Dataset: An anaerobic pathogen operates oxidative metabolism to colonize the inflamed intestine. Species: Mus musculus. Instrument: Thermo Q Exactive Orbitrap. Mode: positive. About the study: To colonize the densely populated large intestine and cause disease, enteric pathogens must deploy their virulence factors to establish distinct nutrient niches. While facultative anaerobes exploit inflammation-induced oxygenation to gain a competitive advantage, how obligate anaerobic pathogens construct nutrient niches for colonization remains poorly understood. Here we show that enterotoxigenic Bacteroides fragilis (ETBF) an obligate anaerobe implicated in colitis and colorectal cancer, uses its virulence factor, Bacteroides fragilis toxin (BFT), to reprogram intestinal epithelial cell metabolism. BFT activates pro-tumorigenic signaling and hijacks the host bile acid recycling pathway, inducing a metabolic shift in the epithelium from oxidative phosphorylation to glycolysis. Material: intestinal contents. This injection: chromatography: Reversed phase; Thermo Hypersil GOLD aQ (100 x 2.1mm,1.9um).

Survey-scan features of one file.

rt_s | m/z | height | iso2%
1239 | 111.020 | 1.5e6 | -
1239 | 511.303 | 1.3e6 | 5
1240 | 84.081 | 4.9e6 | -
1240 | 80.050 | 1.6e6 | -
1241 | 84.081 | 5.7e6 | -
1243 | 83.061 | 1.5e6 | -
1243 | 84.081 | 5.1e6 | -
1244 | 118.086 | 1.8e6 | -
1244 | 111.020 | 1.5e6 | -
1244 | 84.081 | 5.8e6 | -
1244 | 80.050 | 1.6e6 | -
1245 | 111.020 | 1.5e6 | -
1246 | 92.037 | 1.1e6 | -
1247 | 84.081 | 5.6e6 | -
1247 | 90.526 | 8.2e5 | -
1247 | 74.096 | 1.9e6 | -
1247 | 118.086 | 1.8e6 | -
1248 | 84.081 | 5.8e6 | -
1248 | 83.061 | 1.9e6 | -
1248 | 83.061 | 1.4e6 | -
1248 | 90.526 | 7.9e5 | -
1249 | 111.020 | 1.7e6 | -
1249 | 84.081 | 5.5e6 | -
1250 | 74.096 | 1.8e6 | -
1251 | 84.081 | 5.7e6 | -
1251 | 118.086 | 1.7e6 | -
1251 | 111.020 | 1.6e6 | -
1251 | 84.081 | 5.3e6 | -
1252 | 80.050 | 1.5e6 | -
1252 | 118.086 | 1.9e6 | -
1253 | 74.096 | 1.8e6 | -
1253 | 80.050 | 1.6e6 | -
1254 | 90.526 | 8.4e5 | -
1254 | 118.086 | 2.0e6 | -
1254 | 84.081 | 5.3e6 | -
1254 | 83.061 | 1.8e6 | -
1255 | 84.081 | 5.5e6 | -
1255 | 74.096 | 1.9e6 | -
1255 | 162.076 | 9.6e5 | -
1256 | 118.086 | 1.8e6 | -
1257 | 80.050 | 1.5e6 | -
1258 | 111.020 | 1.4e6 | -
1258 | 118.086 | 1.8e6 | -
1258 | 84.081 | 5.4e6 | -
1259 | 83.061 | 1.8e6 | -
1259 | 111.020 | 1.6e6 | -
1261 | 74.096 | 1.9e6 | -
1261 | 162.076 | 9.2e5 | -
1261 | 84.081 | 5.9e6 | -
1261 | 83.061 | 2.0e6 | -
1261 | 84.081 | 5.1e6 | -
1263 | 84.081 | 5.5e6 | -
1263 | 80.050 | 1.5e6 | -
1263 | 84.081 | 4.8e6 | -
1263 | 118.086 | 1.7e6 | -
1264 | 74.096 | 1.7e6 | -
1264 | 162.076 | 8.5e5 | -
1264 | 90.526 | 8.0e5 | -
1265 | 74.096 | 1.6e6 | -
1266 | 84.081 | 6.1e6 | -
1266 | 83.061 | 2.0e6 | -
1266 | 80.050 | 1.6e6 | -
1266 | 111.020 | 1.6e6 | -
1266 | 80.050 | 1.6e6 | -
1266 | 92.037 | 1.0e6 | -
1267 | 84.081 | 5.6e6 | -
1267 | 74.096 | 1.7e6 | -
1268 | 84.081 | 5.8e6 | -
1269 | 83.061 | 2.0e6 | -
1269 | 118.086 | 1.9e6 | -
1270 | 84.081 | 6.0e6 | -
1270 | 111.020 | 1.6e6 | -
1270 | 92.037 | 1.1e6 | -
1270 | 80.050 | 1.6e6 | -
1272 | 74.096 | 1.6e6 | -
1272 | 111.020 | 1.6e6 | -
1273 | 111.020 | 1.4e6 | -
1274 | 118.086 | 2.0e6 | -
1274 | 84.081 | 5.7e6 | -
1274 | 118.086 | 2.0e6 | -
1275 | 83.061 | 1.8e6 | -
1275 | 118.086 | 1.9e6 | -
1275 | 74.096 | 1.5e6 | -
1276 | 84.081 | 5.1e6 | -
1276 | 162.076 | 9.9e5 | -
1276 | 111.020 | 1.5e6 | -
1277 | 84.081 | 5.7e6 | -
1277 | 80.050 | 1.6e6 | -
1278 | 118.086 | 1.8e6 | -
1278 | 74.096 | 1.6e6 | -
1278 | 111.020 | 1.4e6 | -
1278 | 80.050 | 1.6e6 | -
1278 | 84.081 | 5.4e6 | -
1279 | 84.081 | 5.7e6 | -
1279 | 90.526 | 8.2e5 | -
1279 | 162.076 | 8.8e5 | -
1280 | 83.061 | 1.9e6 | -
1280 | 111.020 | 1.6e6 | -
1280 | 80.050 | 1.5e6 | -
1280 | 411.362 | 1.1e6 | 4
1281 | 118.086 | 1.8e6 | -
1282 | 74.096 | 1.5e6 | -
1283 | 118.086 | 1.7e6 | -
1284 | 84.081 | 5.3e6 | -
1284 | 118.086 | 1.8e6 | -
1284 | 80.050 | 1.6e6 | -
1284 | 74.096 | 1.5e6 | -
1285 | 84.081 | 5.6e6 | -
1286 | 83.061 | 1.8e6 | -
1286 | 74.096 | 1.5e6 | -
1287 | 118.086 | 1.7e6 | -
1287 | 80.050 | 1.5e6 | -
1287 | 83.061 | 1.9e6 | -
1287 | 111.020 | 1.6e6 | -
1287 | 162.076 | 8.7e5 | -
1288 | 84.081 | 5.5e6 | -
1289 | 74.096 | 1.4e6 | -
1289 | 83.061 | 1.9e6 | -
1289 | 111.020 | 1.7e6 | -
1290 | 84.081 | 5.7e6 | -
1290 | 80.050 | 1.6e6 | -
1290 | 92.037 | 1.1e6 | -
1292 | 84.081 | 5.6e6 | -
1292 | 90.526 | 8.1e5 | -
1293 | 84.081 | 5.3e6 | -
1293 | 118.086 | 1.8e6 | -
1294 | 80.050 | 1.5e6 | -
1295 | 84.081 | 5.4e6 | -
1295 | 118.086 | 1.8e6 | -
1295 | 162.076 | 8.7e5 | -
1296 | 162.076 | 8.2e5 | -
1296 | 80.050 | 1.6e6 | -
1297 | 118.086 | 1.7e6 | -
1298 | 84.081 | 5.4e6 | -
1299 | 84.081 | 5.4e6 | -
1299 | 111.020 | 1.6e6 | -
1300 | 83.061 | 1.8e6 | -
1300 | 74.096 | 1.4e6 | -
1300 | 84.081 | 5.8e6 | -
1300 | 80.050 | 1.6e6 | -
1300 | 111.020 | 1.7e6 | -
1301 | 92.037 | 1.0e6 | -
1301 | 90.526 | 8.4e5 | -
1302 | 80.050 | 1.5e6 | -
1302 | 83.061 | 1.8e6 | -
1302 | 74.096 | 1.3e6 | -
1303 | 84.081 | 5.6e6 | -
1303 | 80.050 | 1.6e6 | -
1303 | 74.096 | 1.3e6 | -
1304 | 84.081 | 5.6e6 | -
1304 | 74.096 | 1.4e6 | -
1304 | 118.086 | 1.8e6 | -
1305 | 83.061 | 1.7e6 | -
1305 | 80.050 | 1.6e6 | -
1305 | 74.096 | 1.3e6 | -
1305 | 84.081 | 5.7e6 | -
1305 | 92.037 | 1.0e6 | -
1305 | 83.061 | 1.7e6 | -
1306 | 118.086 | 1.8e6 | -
1306 | 74.096 | 1.4e6 | -
1308 | 111.020 | 1.6e6 | -
1308 | 84.081 | 5.1e6 | -
1309 | 83.061 | 1.6e6 | -
1310 | 80.050 | 1.5e6 | -
1310 | 84.081 | 5.7e6 | -
1310 | 111.020 | 1.6e6 | -
1310 | 80.050 | 1.6e6 | -
1311 | 90.526 | 8.3e5 | -
1311 | 111.020 | 1.6e6 | -
1311 | 84.081 | 5.6e6 | -
1312 | 80.050 | 1.6e6 | -
1312 | 84.081 | 5.3e6 | -
1312 | 118.086 | 1.7e6 | -
1313 | 111.020 | 1.6e6 | -
1313 | 74.096 | 1.3e6 | -
1314 | 84.081 | 5.1e6 | -
1314 | 84.081 | 5.5e6 | -
1314 | 118.086 | 1.6e6 | -
1315 | 84.081 | 5.5e6 | -
1318 | 84.081 | 6.0e6 | -
1318 | 83.061 | 1.8e6 | -
1318 | 111.020 | 1.7e6 | -
1319 | 84.081 | 5.0e6 | -
1319 | 84.081 | 5.8e6 | -
1319 | 74.096 | 1.3e6 | -
1320 | 84.081 | 5.4e6 | -
1321 | 83.061 | 1.9e6 | -
1321 | 118.086 | 1.8e6 | -
1321 | 111.020 | 1.6e6 | -
1321 | 84.081 | 5.7e6 | -
1321 | 90.526 | 8.7e5 | -
1322 | 84.081 | 4.7e6 | -
1322 | 84.081 | 5.3e6 | -
1323 | 111.020 | 1.4e6 | -
1324 | 84.081 | 5.2e6 | -
1324 | 111.020 | 1.6e6 | -
1325 | 83.061 | 1.8e6 | -
1325 | 118.086 | 1.9e6 | -
1325 | 162.076 | 9.3e5 | -
1325 | 80.050 | 1.5e6 | -
1326 | 80.050 | 1.6e6 | -
1327 | 84.081 | 5.1e6 | -
1328 | 84.081 | 5.3e6 | -
1328 | 118.086 | 1.6e6 | -
1328 | 111.020 | 1.5e6 | -
1328 | 74.096 | 1.1e6 | -
1329 | 84.081 | 5.3e6 | -
1329 | 80.050 | 1.5e6 | -
1329 | 111.020 | 1.5e6 | -
1329 | 83.061 | 1.5e6 | -
1330 | 90.526 | 8.5e5 | -
1330 | 84.081 | 5.5e6 | -
1330 | 80.050 | 1.6e6 | -
1330 | 83.061 | 1.5e6 | -
1332 | 74.096 | 1.2e6 | -
1332 | 83.061 | 1.8e6 | -
1332 | 111.020 | 1.6e6 | -
1333 | 118.086 | 1.6e6 | -
1333 | 90.526 | 8.2e5 | -
1334 | 84.081 | 5.6e6 | -
1334 | 118.086 | 1.7e6 | -
1334 | 83.061 | 2.0e6 | -
1334 | 111.020 | 1.6e6 | -
1335 | 74.096 | 1.1e6 | -
1335 | 80.050 | 1.6e6 | -
1336 | 90.526 | 8.2e5 | -
1336 | 84.081 | 6.0e6 | -
1337 | 118.086 | 1.7e6 | -
1337 | 84.081 | 6.0e6 | -
1338 | 83.061 | 2.1e6 | -
1338 | 111.020 | 1.7e6 | -
1338 | 80.050 | 1.7e6 | -
1338 | 74.096 | 1.2e6 | -
1339 | 84.081 | 6.2e6 | -
1339 | 431.384 | 4.6e6 | 3
1339 | 118.086 | 1.7e6 | -
1339 | 228.196 | 1.6e6 | 1
1339 | 162.076 | 8.8e5 | -
1339 | 111.020 | 1.6e6 | -
1339 | 226.180 | 2.8e6 | -
1339 | 90.526 | 8.6e5 | -
1340 | 84.081 | 5.9e6 | -
1340 | 408.308 | 1.2e6 | -
1341 | 118.086 | 1.7e6 | -
1341 | 111.020 | 1.6e6 | -
1341 | 84.081 | 5.7e6 | -
1342 | 83.061 | 1.9e6 | -
1342 | 162.076 | 8.5e5 | -
1342 | 84.081 | 5.5e6 | -
1342 | 80.050 | 1.6e6 | -
1343 | 84.081 | 5.7e6 | -
1345 | 118.086 | 1.6e6 | -
1345 | 111.020 | 1.7e6 | -
1345 | 80.050 | 1.6e6 | -
1346 | 162.076 | 8.3e5 | -
1346 | 84.081 | 5.7e6 | -
1348 | 87.081 | 8.2e5 | -
1348 | 111.020 | 1.7e6 | -
1348 | 80.050 | 1.6e6 | -
1348 | 84.081 | 5.9e6 | -
1348 | 83.061 | 2.1e6 | -
1350 | 118.086 | 1.5e6 | -
1350 | 74.096 | 1.1e6 | -
1350 | 84.081 | 5.8e6 | -
1350 | 111.020 | 1.6e6 | -
1350 | 162.076 | 8.4e5 | -
1351 | 118.086 | 1.2e6 | -
1351 | 84.081 | 5.2e6 | -
1352 | 74.096 | 1.1e6 | -
1353 | 83.061 | 1.8e6 | -
1353 | 111.020 | 1.7e6 | -
1354 | 84.081 | 5.9e6 | -
1354 | 80.050 | 1.6e6 | -
1354 | 92.037 | 1.1e6 | -
1354 | 84.081 | 5.4e6 | -
1354 | 80.050 | 1.6e6 | -
1355 | 83.061 | 1.9e6 | -
1355 | 84.081 | 5.8e6 | -
1355 | 427.357 | 3.4e6 | 5
1356 | 84.081 | 5.7e6 | -
1357 | 84.081 | 5.8e6 | -
1357 | 80.050 | 1.6e6 | -
1358 | 118.086 | 1.4e6 | -
1359 | 83.061 | 1.7e6 | -
1359 | 80.050 | 1.6e6 | -
1359 | 118.086 | 1.4e6 | -
1360 | 111.020 | 1.6e6 | -
1360 | 90.526 | 8.7e5 | -
1360 | 80.050 | 1.6e6 | -
1361 | 84.081 | 5.6e6 | -
1361 | 83.061 | 1.9e6 | -
1361 | 111.020 | 1.7e6 | -
1361 | 74.096 | 9.8e5 | -
1361 | 118.086 | 1.6e6 | -
1361 | 90.526 | 8.1e5 | -
1362 | 80.050 | 1.6e6 | -
1365 | 111.020 | 1.6e6 | -
1365 | 84.081 | 6.1e6 | -
1365 | 83.061 | 2.0e6 | -
1365 | 111.020 | 1.8e6 | -
1366 | 80.050 | 1.7e6 | -
1366 | 84.081 | 6.0e6 | -
1366 | 118.086 | 1.6e6 | -
1367 | 84.081 | 5.3e6 | -
1367 | 228.196 | 1.7e6 | -
1367 | 226.180 | 1.4e6 | -
1367 | 84.081 | 6.3e6 | -
1367 | 118.086 | 1.6e6 | -
1368 | 80.050 | 1.7e6 | -
1368 | 118.086 | 1.6e6 | -
1368 | 90.526 | 9.0e5 | -
1368 | 83.061 | 2.0e6 | -
1368 | 111.020 | 1.6e6 | -
1368 | 228.196 | 1.8e6 | 1
1369 | 431.384 | 3.0e6 | 4
1369 | 226.180 | 1.6e6 | -
1369 | 244.191 | 1.1e6 | -
1369 | 84.081 | 6.0e6 | -
1371 | 84.081 | 4.9e6 | -
1372 | 84.081 | 6.1e6 | -
1372 | 90.526 | 8.0e5 | -
1374 | 118.086 | 1.8e6 | -
1374 | 84.081 | 5.5e6 | -
1375 | 83.061 | 2.0e6 | -
1376 | 118.086 | 2.0e6 | -
1376 | 90.526 | 8.5e5 | -
1376 | 84.081 | 5.9e6 | -
1376 | 111.020 | 1.7e6 | -
1377 | 84.081 | 5.8e6 | -
1377 | 118.086 | 2.0e6 | -
1377 | 84.081 | 5.6e6 | -
1378 | 92.037 | 1.1e6 | -
1378 | 83.061 | 2.1e6 | -
1378 | 162.076 | 1.0e6 | -
1379 | 84.081 | 6.0e6 | -
1379 | 80.050 | 1.6e6 | -
1379 | 90.526 | 8.7e5 | -
1379 | 397.383 | 1.2e6 | -
1380 | 83.061 | 1.9e6 | -
1381 | 118.086 | 1.9e6 | -
1381 | 80.050 | 1.6e6 | -
1381 | 84.081 | 5.6e6 | -
1382 | 83.061 | 1.8e6 | -
1382 | 118.086 | 1.8e6 | -
1383 | 118.086 | 1.9e6 | -
1383 | 84.081 | 5.4e6 | -
1384 | 74.096 | 8.6e5 | -
1385 | 84.081 | 5.8e6 | -
1385 | 90.526 | 8.2e5 | -
1385 | 84.081 | 5.0e6 | -
1385 | 118.086 | 1.6e6 | -
1385 | 80.050 | 1.6e6 | -
1386 | 84.081 | 5.6e6 | -
1387 | 80.050 | 1.6e6 | -
1387 | 74.096 | 8.2e5 | -
1387 | 84.081 | 5.9e6 | -
1387 | 83.061 | 1.9e6 | -
1388 | 111.020 | 1.7e6 | -
1389 | 74.096 | 8.3e5 | -
1389 | 118.086 | 1.6e6 | -
1389 | 90.526 | 8.8e5 | -
1389 | 84.081 | 5.8e6 | -
1390 | 80.050 | 1.7e6 | -
1390 | 118.086 | 1.7e6 | -
1390 | 111.020 | 1.6e6 | -
1391 | 84.081 | 5.4e6 | -
1391 | 84.081 | 5.4e6 | -
1392 | 84.081 | 5.2e6 | -
1393 | 84.081 | 5.0e6 | -
1395 | 84.081 | 4.9e6 | -
1395 | 118.086 | 1.8e6 | -
1395 | 83.061 | 1.7e6 | -
1395 | 80.050 | 1.6e6 | -
1396 | 90.526 | 8.6e5 | -
1396 | 84.081 | 5.1e6 | -
1397 | 111.020 | 1.7e6 | -
1397 | 118.086 | 1.8e6 | -
1397 | 80.050 | 1.6e6 | -
1397 | 83.061 | 1.3e6 | -
1398 | 92.037 | 1.0e6 | -
1399 | 83.061 | 1.8e6 | -
1399 | 111.020 | 1.6e6 | -
1399 | 84.081 | 5.7e6 | -
1399 | 80.050 | 1.6e6 | -
1400 | 90.526 | 9.8e5 | -
1400 | 84.081 | 5.7e6 | -
1400 | 80.050 | 1.7e6 | -
1400 | 83.061 | 1.8e6 | -
1401 | 84.081 | 5.5e6 | -
1401 | 83.061 | 1.8e6 | -
1402 | 84.081 | 5.7e6 | -
1402 | 74.096 | 8.2e5 | -
1402 | 83.061 | 1.7e6 | -
1402 | 118.086 | 1.7e6 | -
1402 | 80.050 | 1.6e6 | -
1404 | 84.081 | 5.4e6 | -
1404 | 84.081 | 5.4e6 | -
1404 | 83.061 | 1.8e6 | -
1404 | 111.020 | 1.7e6 | -
1404 | 80.050 | 1.6e6 | -
